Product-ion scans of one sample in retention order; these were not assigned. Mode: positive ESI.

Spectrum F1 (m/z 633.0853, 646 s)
mz,intensity
174.075,18
175.072,18
203.098,16
209.036,21
227.204,16
232.116,18
249.069,27
261.143,14
307.106,15
317.178,15
319.193,100
474.322,19
481.230,13
505.337,17
530.386,21
539.281,15
563.383,18
586.449,27
587.447,16
621.419,17
629.766,17
631.499,48

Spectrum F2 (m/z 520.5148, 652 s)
mz,intensity
236.242,6
252.272,11
264.272,100
265.276,21
266.280,2
282.284,16

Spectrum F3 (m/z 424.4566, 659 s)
mz,intensity
93.071,5
133.102,7
134.987,14
152.997,44
162.982,30
170.157,5
172.174,6
180.992,70
199.008,10
311.129,6
422.441,23
424.458,100

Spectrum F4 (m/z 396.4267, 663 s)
mz,intensity
81.069,3
88.077,3
93.071,4
95.086,6
105.070,3
107.090,3
109.103,4
116.109,3
121.103,4
123.117,3
131.087,3
133.105,5
135.118,4
137.135,3
145.102,8
147.118,9
149.137,3
159.118,6
161.135,7
173.136,3
175.147,3
396.425,100

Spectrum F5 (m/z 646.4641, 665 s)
mz,intensity
117.092,31
155.082,32
157.103,26
174.072,27
175.136,24
203.093,46
204.094,32
232.116,50
249.064,29
255.236,100
319.191,39
320.199,27
337.106,50
389.251,47
409.273,40
438.290,43
447.294,34
496.336,22
505.341,26
563.386,42
621.421,47
643.497,22

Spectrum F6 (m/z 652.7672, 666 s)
mz,intensity
155.081,15
174.077,31
203.097,20
207.020,12
232.118,15
247.050,14
249.068,17
255.232,14
261.135,15
305.254,12
307.112,22
309.102,16
337.107,100
338.113,29
365.155,12
423.196,12
506.346,12
539.279,18
597.319,18
621.430,12
649.117,14
649.459,21

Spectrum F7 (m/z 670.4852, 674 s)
mz,intensity
174.075,7
203.097,6
232.116,11
249.067,10
261.139,8
290.157,6
307.114,6
309.101,5
337.273,6
339.295,13
365.147,5
385.242,7
563.377,5
564.387,6
621.432,6
667.461,97
667.545,7
667.798,100
668.135,89
668.465,25
668.524,6
668.805,9

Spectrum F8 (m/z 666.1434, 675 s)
mz,intensity
99.082,43
117.092,72
155.080,33
174.075,53
175.135,41
203.096,62
232.116,62
261.137,32
313.200,34
339.291,37
389.254,42
409.266,41
438.296,49
447.296,100
467.318,53
505.339,64
525.356,39
563.385,53
621.424,55
662.547,41
663.472,77
663.526,39

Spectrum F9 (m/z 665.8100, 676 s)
mz,intensity
117.092,65
157.126,35
174.076,37
175.136,61
203.096,34
232.117,40
313.203,37
389.259,48
409.270,67
438.292,37
438.793,27
447.298,100
467.316,49
467.817,39
496.335,49
505.341,75
525.358,45
563.380,56
621.419,50
662.547,100
663.466,55
663.543,48

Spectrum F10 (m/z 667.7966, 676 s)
mz,intensity
117.092,8
174.074,7
175.136,7
203.096,6
232.114,8
261.135,5
342.221,6
380.249,5
389.252,10
409.271,12
409.775,6
438.293,8
438.792,5
447.297,11
467.316,7
467.817,7
496.332,10
505.339,10
525.361,6
563.385,9
621.422,9
667.798,100

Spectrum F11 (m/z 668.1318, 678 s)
mz,intensity
117.091,8
157.106,7
174.075,10
175.135,9
232.116,6
331.212,9
351.230,8
371.246,6
380.250,13
389.255,17
409.272,13
438.292,11
438.796,7
447.295,19
467.313,11
496.332,8
505.340,12
525.354,10
563.379,11
621.423,15
665.576,6
668.130,100

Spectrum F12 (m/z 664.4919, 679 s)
mz,intensity
117.092,10
175.135,6
380.248,7
389.256,11
409.274,8
438.292,9
439.207,18
440.212,8
447.298,13
495.270,100
496.274,32
496.335,8
505.339,10
551.332,66
552.334,29
553.343,7
563.380,7
607.396,50
608.401,20
621.424,13
661.543,64
662.546,29

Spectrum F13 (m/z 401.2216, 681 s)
mz,intensity
147.119,21
191.145,9
208.042,11
230.063,7
246.100,8
248.075,30
250.069,14
264.105,39
265.108,8
266.097,9
271.112,19
324.652,27
325.151,7
325.654,7
328.038,7
344.668,13
352.683,100
353.186,39
353.681,37
354.183,19
354.681,13
399.312,37

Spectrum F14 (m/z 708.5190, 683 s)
mz,intensity
283.268,7
365.140,74
366.143,16
439.203,6
440.216,6
495.271,37
496.271,19
551.336,93
552.336,27
607.395,77
608.396,27
609.407,7
663.460,57
664.464,27
665.463,6
705.486,5
705.569,100
706.459,5
706.575,48

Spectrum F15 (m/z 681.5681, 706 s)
mz,intensity
135.120,2
175.138,2
233.182,2
283.267,2
284.270,2
337.109,19
338.106,5
339.290,2
365.141,36
366.143,9
367.147,2
380.245,2
409.273,2
447.297,4
496.354,2
505.330,2
525.346,2
563.380,2
583.382,2
679.468,3
679.544,3
681.568,100

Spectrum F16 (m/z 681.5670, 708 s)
mz,intensity
117.091,2
244.170,2
283.265,2
337.106,24
338.114,4
365.089,2
365.140,50
366.142,14
380.250,2
389.254,3
409.271,4
447.295,2
467.312,3
505.344,3
525.360,3
563.381,2
583.392,2
583.902,2
621.417,2
679.471,2
679.557,2
681.570,100

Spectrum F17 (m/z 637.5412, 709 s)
mz,intensity
115.964,1
283.268,1
285.278,1
635.454,1
635.528,4
637.541,100

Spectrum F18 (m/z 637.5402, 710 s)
mz,intensity
283.264,1
284.271,1
635.523,2
637.542,100

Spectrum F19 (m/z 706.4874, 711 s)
mz,intensity
117.091,6
175.136,4
309.280,8
310.282,6
351.226,4
365.138,72
366.142,17
371.244,6
380.247,6
389.252,7
409.275,5
409.772,5
438.790,5
447.299,8
467.315,4
496.337,10
505.336,8
525.354,6
563.375,5
621.420,8
679.463,8
706.488,100

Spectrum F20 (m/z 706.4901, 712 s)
mz,intensity
117.092,7
175.137,4
309.282,5
365.139,46
366.144,9
371.241,4
389.256,6
409.273,6
409.772,4
438.296,6
438.794,4
447.295,5
467.312,7
496.331,4
505.339,5
525.354,4
525.852,3
554.379,4
563.382,6
621.424,6
679.467,5
706.490,100

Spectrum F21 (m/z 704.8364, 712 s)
mz,intensity
117.091,18
175.134,16
186.127,13
309.281,60
310.282,13
365.138,100
366.142,17
380.251,16
389.255,23
409.268,23
438.289,27
438.792,13
447.298,33
467.315,21
467.810,16
496.333,18
496.831,16
505.334,19
525.353,14
563.384,17
621.425,16
679.461,19

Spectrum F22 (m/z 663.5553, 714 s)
mz,intensity
283.268,1
284.267,1
309.280,2
310.287,3
321.134,1
365.143,1
661.539,3
663.557,100

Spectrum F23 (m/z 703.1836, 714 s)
mz,intensity
117.091,27
175.135,21
233.181,18
309.282,63
365.138,100
380.252,28
389.254,41
409.272,43
409.770,25
438.288,41
438.791,23
447.297,36
448.299,18
467.314,34
496.334,38
505.337,32
525.355,26
525.859,23
563.379,27
621.420,43
679.465,31
680.463,20

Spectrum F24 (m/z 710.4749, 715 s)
mz,intensity
174.074,3
203.095,3
232.117,3
247.052,2
249.063,2
261.139,2
365.139,70
366.141,24
367.147,5
621.428,2
706.492,15
706.722,2
706.823,100
706.993,3
707.157,72
707.359,2
707.413,3
707.492,47
707.581,77
707.822,8
708.157,3
708.587,41

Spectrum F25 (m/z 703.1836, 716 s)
mz,intensity
117.092,38
175.134,30
233.174,20
309.282,66
313.199,19
365.139,100
380.248,32
389.253,49
409.270,48
409.771,19
438.293,34
438.794,28
447.297,53
467.313,46
467.812,19
496.333,31
505.337,28
525.354,32
554.378,21
563.379,34
621.419,35
679.464,57

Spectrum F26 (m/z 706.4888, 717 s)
mz,intensity
175.135,4
186.125,4
313.200,3
365.138,27
366.141,5
380.250,4
389.253,7
409.270,6
409.771,3
438.291,8
447.295,8
467.310,6
467.813,4
496.332,6
505.339,5
525.356,4
554.876,3
563.375,5
583.391,3
621.419,6
679.462,7
706.488,100

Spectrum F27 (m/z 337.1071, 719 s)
mz,intensity
95.085,5
335.185,21
337.107,100

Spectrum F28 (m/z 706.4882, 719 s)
mz,intensity
117.092,6
175.134,3
186.126,4
365.138,22
366.140,4
380.247,5
389.254,7
409.270,7
409.772,3
438.291,8
447.293,6
467.312,6
467.813,3
496.333,5
496.838,3
505.338,5
525.355,5
563.377,5
621.418,6
679.460,7
680.472,3
706.488,100

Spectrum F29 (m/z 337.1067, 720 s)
mz,intensity
335.187,15
337.107,100

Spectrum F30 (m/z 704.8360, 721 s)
mz,intensity
117.090,23
175.134,22
186.125,18
233.176,15
309.280,38
365.137,100
371.244,15
380.248,20
389.254,30
409.271,33
409.771,15
438.290,31
447.295,39
467.311,30
467.815,20
496.331,28
505.339,29
525.350,25
554.375,19
563.377,20
621.417,30
679.466,32

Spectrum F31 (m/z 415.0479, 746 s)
mz,intensity
105.033,44
149.061,100
150.065,12
150.984,13
168.995,7
195.011,13
197.011,3
200.990,3
212.985,16
231.001,5
239.003,25
240.005,6
265.015,5
283.027,32
284.030,5
343.024,3
369.045,3

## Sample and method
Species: Homo sapiens
Mass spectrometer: maXis
Preparation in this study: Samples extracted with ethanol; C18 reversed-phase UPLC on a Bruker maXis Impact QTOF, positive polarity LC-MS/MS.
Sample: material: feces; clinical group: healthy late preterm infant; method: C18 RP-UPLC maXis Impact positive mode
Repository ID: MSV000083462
